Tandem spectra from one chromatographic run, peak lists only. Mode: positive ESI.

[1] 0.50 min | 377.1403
Mz 170.0361, y 4 / Mz 191.0393, y 7 / Mz 200.0443, y 21 / Mz 201.0068, y 4 / Mz 205.0576, y 4 / Mz 214.0606, y 7 / Mz 247.0521, y 6 / Mz 265.0579, y 16 / Mz 319.0767, y 5 / Mz 377.1415, y 100

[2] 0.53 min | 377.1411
Mz 191.0410, y 5 / Mz 200.0428, y 18 / Mz 201.0066, y 4 / Mz 231.0827, y 6 / Mz 237.0269, y 5 / Mz 247.0492, y 5 / Mz 265.0569, y 13 / Mz 283.0732, y 6 / Mz 307.0687, y 5 / Mz 377.1440, y 100

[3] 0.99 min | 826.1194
Mz 188.0704, y 29 / Mz 189.0722, y 3 / Mz 203.0520, y 10 / Mz 205.0968, y 16 / Mz 206.1015, y 2 / Mz 622.0281, y 100 / Mz 623.0311, y 13 / Mz 644.0123, y 4

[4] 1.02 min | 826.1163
Mz 188.0703, y 28 / Mz 189.0750, y 3 / Mz 203.0523, y 44 / Mz 204.0569, y 4 / Mz 205.0954, y 15 / Mz 622.0289, y 100 / Mz 622.9777, y 3 / Mz 623.0327, y 13 / Mz 644.0110, y 23 / Mz 645.0227, y 3

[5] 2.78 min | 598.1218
Mz 127.0389, y 73 / Mz 139.0402, y 52 / Mz 259.0585, y 33 / Mz 271.0585, y 44 / Mz 275.0553, y 31 / Mz 289.0770, y 32 / Mz 311.0529, y 70 / Mz 313.0710, y 31 / Mz 431.0736, y 59 / Mz 449.0819, y 100

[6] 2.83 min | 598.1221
Mz 127.0382, y 50 / Mz 139.0395, y 38 / Mz 247.0610, y 39 / Mz 257.0418, y 28 / Mz 287.0580, y 26 / Mz 311.0537, y 52 / Mz 313.0628, y 37 / Mz 409.0947, y 39 / Mz 431.0772, y 57 / Mz 449.0832, y 100

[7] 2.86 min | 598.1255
Mz 127.0373, y 44 / Mz 139.0390, y 25 / Mz 163.0339, y 28 / Mz 275.0583, y 27 / Mz 289.0720, y 30 / Mz 311.0512, y 38 / Mz 313.0698, y 39 / Mz 409.0954, y 35 / Mz 431.0769, y 29 / Mz 449.0849, y 100

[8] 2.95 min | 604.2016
Mz 243.0641, y 24 / Mz 244.0661, y 5 / Mz 299.0941, y 14 / Mz 309.0770, y 5 / Mz 311.0918, y 7 / Mz 327.0857, y 100 / Mz 328.0896, y 20 / Mz 489.1408, y 6 / Mz 490.1422, y 4 / Mz 601.1294, y 8

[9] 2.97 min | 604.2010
Mz 243.0659, y 28 / Mz 244.0687, y 5 / Mz 285.0727, y 4 / Mz 299.0919, y 12 / Mz 311.0889, y 9 / Mz 327.0867, y 100 / Mz 328.0889, y 18 / Mz 489.1400, y 15 / Mz 601.1375, y 11 / Mz 602.1331, y 5

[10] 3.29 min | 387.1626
Mz 135.0457, y 16 / Mz 160.0758, y 20 / Mz 163.0388, y 27 / Mz 179.0703, y 23 / Mz 188.0705, y 21 / Mz 206.0805, y 17 / Mz 220.0966, y 18 / Mz 221.0801, y 32 / Mz 238.1082, y 43 / Mz 387.1635, y 100

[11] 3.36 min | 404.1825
Mz 242.1286, y 100 / Mz 243.1305, y 16 / Mz 404.1830, y 17

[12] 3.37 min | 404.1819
Mz 242.1284, y 100 / Mz 243.1318, y 14 / Mz 404.1827, y 12

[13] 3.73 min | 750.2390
Mz 119.0500, y 6 / Mz 147.0165, y 4 / Mz 147.0436, y 100 / Mz 148.0455, y 7 / Mz 291.0889, y 8 / Mz 292.0911, y 4 / Mz 309.0890, y 12 / Mz 311.0940, y 9 / Mz 327.0893, y 11 / Mz 635.1800, y 7

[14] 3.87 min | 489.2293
Mz 153.0583, y 7 / Mz 324.0231, y 3 / Mz 487.0919, y 4 / Mz 487.2141, y 34 / Mz 489.2311, y 100

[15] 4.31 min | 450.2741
Mz 133.0857, y 4 / Mz 137.1288, y 4 / Mz 147.0385, y 4 / Mz 147.1178, y 5 / Mz 153.1268, y 11 / Mz 191.0343, y 4 / Mz 235.1683, y 11 / Mz 253.1793, y 5 / Mz 291.1567, y 7 / Mz 293.1721, y 100

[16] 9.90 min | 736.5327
Mz 736.3609, y 1 / Mz 736.5330, y 100

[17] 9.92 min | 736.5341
Mz 482.3097, y 1 / Mz 736.5333, y 100

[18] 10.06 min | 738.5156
Mz 260.2378, y 4 / Mz 261.2206, y 4 / Mz 263.2346, y 3 / Mz 306.2786, y 3 / Mz 337.2715, y 3 / Mz 597.4874, y 100 / Mz 598.4915, y 47 / Mz 599.4936, y 10 / Mz 601.5173, y 7 / Mz 736.5326, y 7

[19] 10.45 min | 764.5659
Mz 164.0102, y 1 / Mz 184.0715, y 4 / Mz 335.2509, y 1 / Mz 623.5082, y 1 / Mz 761.5152, y 1 / Mz 761.5599, y 1 / Mz 764.5643, y 100

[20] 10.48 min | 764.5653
Mz 184.0753, y 4 / Mz 284.8126, y 1 / Mz 335.2599, y 2 / Mz 623.5119, y 1 / Mz 761.5071, y 1 / Mz 762.4985, y 2 / Mz 764.5640, y 100

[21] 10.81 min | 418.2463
Mz 122.0726, y 3 / Mz 150.0674, y 20 / Mz 151.0747, y 100 / Mz 152.0801, y 17 / Mz 164.0842, y 3 / Mz 177.0897, y 3 / Mz 191.1063, y 17 / Mz 192.1121, y 3 / Mz 205.1216, y 2 / Mz 416.3641, y 32

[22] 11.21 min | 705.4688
Mz 90.9762, y 5 / Mz 203.0508, y 7 / Mz 337.2731, y 6 / Mz 626.4999, y 11 / Mz 637.4796, y 100 / Mz 638.4829, y 48 / Mz 639.4911, y 13 / Mz 702.5426, y 16 / Mz 703.5524, y 7

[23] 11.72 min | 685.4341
Mz 685.4365, y 100

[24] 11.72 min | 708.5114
Mz 495.2664, y 55 / Mz 496.2682, y 19 / Mz 551.3284, y 77 / Mz 552.3327, y 31 / Mz 607.3907, y 100 / Mz 608.3944, y 40 / Mz 609.3956, y 9 / Mz 663.4529, y 95 / Mz 664.4561, y 41 / Mz 665.4560, y 8

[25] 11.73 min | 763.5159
Mz 101.0713, y 100 / Mz 120.9661, y 4 / Mz 164.0079, y 17 / Mz 599.5058, y 9 / Mz 600.5099, y 4 / Mz 621.4841, y 17 / Mz 622.4936, y 6 / Mz 719.4649, y 11 / Mz 760.4730, y 4 / Mz 763.5132, y 6

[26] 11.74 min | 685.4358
Mz 685.4359, y 100

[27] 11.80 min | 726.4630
Mz 685.4354, y 100 / Mz 686.4387, y 51 / Mz 687.4419, y 10

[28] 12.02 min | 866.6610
Mz 866.4503, y 1 / Mz 866.6689, y 100

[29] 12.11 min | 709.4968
Mz 90.9759, y 5 / Mz 573.4921, y 6 / Mz 641.5109, y 100 / Mz 642.5121, y 45 / Mz 643.5119, y 8 / Mz 644.5203, y 6 / Mz 705.7925, y 12 / Mz 706.1341, y 10 / Mz 706.4702, y 11 / Mz 706.8138, y 8

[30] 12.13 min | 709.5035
Mz 573.4885, y 12 / Mz 607.3898, y 10 / Mz 641.5109, y 100 / Mz 642.4539, y 5 / Mz 642.5154, y 46 / Mz 643.5181, y 10 / Mz 663.4508, y 5 / Mz 705.7857, y 6 / Mz 706.1381, y 16 / Mz 706.4680, y 17

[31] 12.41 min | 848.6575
Mz 784.5008, y 2 / Mz 848.6588, y 100

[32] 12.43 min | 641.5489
Mz 158.9644, y 3 / Mz 329.2455, y 100 / Mz 330.2490, y 22 / Mz 331.2521, y 4 / Mz 641.5494, y 59

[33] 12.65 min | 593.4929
Mz 158.9618, y 8 / Mz 309.2185, y 100 / Mz 310.2207, y 23 / Mz 593.4923, y 37

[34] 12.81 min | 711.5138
Mz 158.9653, y 4 / Mz 337.2862, y 4 / Mz 359.2549, y 4 / Mz 573.4946, y 7 / Mz 643.5281, y 100 / Mz 644.5295, y 53 / Mz 645.5358, y 13

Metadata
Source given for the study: food metagenome
MS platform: maXis
Study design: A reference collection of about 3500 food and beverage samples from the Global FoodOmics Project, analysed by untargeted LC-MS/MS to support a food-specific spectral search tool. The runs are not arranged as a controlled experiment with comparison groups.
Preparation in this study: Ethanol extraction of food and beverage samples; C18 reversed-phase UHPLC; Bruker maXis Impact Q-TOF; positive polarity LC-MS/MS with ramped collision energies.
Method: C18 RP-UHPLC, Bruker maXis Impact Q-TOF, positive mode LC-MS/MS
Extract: ethanol
Material: food and beverage
Project: Global Foodomics dataset 3500
Repository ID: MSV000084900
